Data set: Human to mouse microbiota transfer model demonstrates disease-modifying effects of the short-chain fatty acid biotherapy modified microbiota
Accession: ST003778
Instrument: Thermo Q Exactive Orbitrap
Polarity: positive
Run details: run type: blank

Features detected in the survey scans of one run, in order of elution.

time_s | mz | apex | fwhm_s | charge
1244 | 104.107 | 8.9e4 | 49 | -
1246 | 392.856 | 9.0e4 | 14 | -
1247 | 166.108 | 1.1e5 | 46 | -
1247 | 378.176 | 8.1e4 | 17 | -
1247 | 256.165 | 7.4e4 | 13 | -
1248 | 326.208 | 7.7e4 | 42 | -
1249 | 335.245 | 1.1e5 | 83 | -
1249 | 340.829 | 9.7e4 | 10 | -
1249 | 284.928 | 8.8e4 | 58 | -
1249 | 227.153 | 7.5e4 | 24 | -
1249 | 270.182 | 7.4e4 | 97 | -
1250 | 144.628 | 1.4e5 | 22 | -
1251 | 151.036 | 7.9e4 | 10 | -
1252 | 342.266 | 1.3e5 | 21 | -
1252 | 340.719 | 9.3e4 | 14 | -
1252 | 293.234 | 8.1e4 | 41 | -
1252 | 348.258 | 8.0e4 | 5 | -
1252 | 197.129 | 7.6e4 | 8 | -
1253 | 212.068 | 1.2e5 | 20 | -
1253 | 303.930 | 8.4e4 | 26 | -
1255 | 212.129 | 2.0e5 | 13 | -
1255 | 302.264 | 1.8e5 | 81 | -
1255 | 453.278 | 1.2e5 | 32 | -
1255 | 92.071 | 1.1e5 | 109 | -
1256 | 251.161 | 1.9e5 | 39 | -
1256 | 212.055 | 1.1e5 | 7 | -
1256 | 257.921 | 8.6e4 | 43 | -
1256 | 304.902 | 8.0e4 | 133 | -
1256 | 193.143 | 7.6e4 | 56 | -
1257 | 182.154 | 7.4e4 | 14 | -
1258 | 219.142 | 1.1e5 | 11 | -
1259 | 177.087 | 7.5e4 | 7 | -
1260 | 245.234 | 1.7e5 | 108 | -
1260 | 212.135 | 1.1e5 | 6 | -
1260 | 121.973 | 7.5e4 | 16 | -
1262 | 168.126 | 2.3e5 | 120 | -
1262 | 189.160 | 1.5e5 | 17 | -
1262 | 132.077 | 1.2e5 | 39 | -
1262 | 340.316 | 1.2e5 | 8 | -
1262 | 702.496 | 8.5e4 | 48 | -
1262 | 233.140 | 8.1e4 | 6 | -
1262 | 140.022 | 2.1e5 | 149 | -
1262 | 238.144 | 9.4e4 | 63 | -
1262 | 256.177 | 9.3e4 | 18 | -
1262 | 362.242 | 9.2e4 | 22 | -
1262 | 222.137 | 8.7e4 | 34 | -
1263 | 309.166 | 2.1e5 | 32 | -
1263 | 312.218 | 7.6e4 | 35 | -
1264 | 230.187 | 8.6e4 | 71 | -
1264 | 359.736 | 8.3e4 | 34 | -
1264 | 302.900 | 8.0e4 | 13 | -
1264 | 157.980 | 7.6e4 | 29 | -
1265 | 158.097 | 9.3e4 | 99 | -
1265 | 313.176 | 8.3e4 | 34 | -
1265 | 188.942 | 8.2e4 | 51 | -
1265 | 147.150 | 7.5e4 | 46 | -
1266 | 212.138 | 1.0e5 | 6 | -
1267 | 378.176 | 8.2e4 | 27 | -
1267 | 168.628 | 7.8e4 | 10 | -
1269 | 212.129 | 1.7e5 | 12 | -
1269 | 100.039 | 1.5e5 | 90 | -
1269 | 164.129 | 1.0e5 | 66 | -
1269 | 94.045 | 9.9e4 | 32 | -
1269 | 156.606 | 9.1e4 | 42 | -
1269 | 147.121 | 8.8e4 | 42 | -
1270 | 198.010 | 7.5e4 | 9 | -
1273 | 340.719 | 8.0e4 | 15 | -
1274 | 142.052 | 1.9e5 | 249 | -
1275 | 304.938 | 2.2e5 | 190 | -
1275 | 212.079 | 1.4e5 | 13 | -
1278 | 121.973 | 7.6e4 | 52 | -
1279 | 333.166 | 1.3e5 | 29 | -
1279 | 192.616 | 1.1e5 | 48 | -
1280 | 195.066 | 7.7e4 | 57 | -
1281 | 212.062 | 1.5e5 | 15 | -
1281 | 284.198 | 1.1e5 | 199 | -
1281 | 299.161 | 9.9e4 | 22 | -
1281 | 227.139 | 9.0e4 | 38 | -
1281 | 157.611 | 7.8e4 | 8 | -
1282 | 300.967 | 7.6e4 | 23 | -
1283 | 100.112 | 2.1e5 | 61 | -
1283 | 313.001 | 1.1e5 | 45 | -
1283 | 212.068 | 1.1e5 | 19 | -
1285 | 212.136 | 9.2e4 | 7 | -
1285 | 128.107 | 7.7e4 | 17 | -
1286 | 263.911 | 1.6e5 | 158 | -
1288 | 157.980 | 8.1e4 | 59 | -
1289 | 173.081 | 9.2e4 | 50 | -
1289 | 300.168 | 7.5e4 | 17 | -
1290 | 392.856 | 7.9e4 | 30 | -
1290 | 303.156 | 1.4e5 | 23 | -
1290 | 152.092 | 8.1e4 | 38 | -
1290 | 283.954 | 8.0e4 | 75 | -
1290 | 307.213 | 7.9e4 | 52 | -
1290 | 125.987 | 7.7e4 | 60 | -
1291 | 163.062 | 2.1e5 | 46 | -
1292 | 225.021 | 1.0e5 | 208 | -
1292 | 130.098 | 7.6e4 | 13 | -
1293 | 151.036 | 1.0e5 | 52 | -
1293 | 340.327 | 1.0e5 | 18 | -
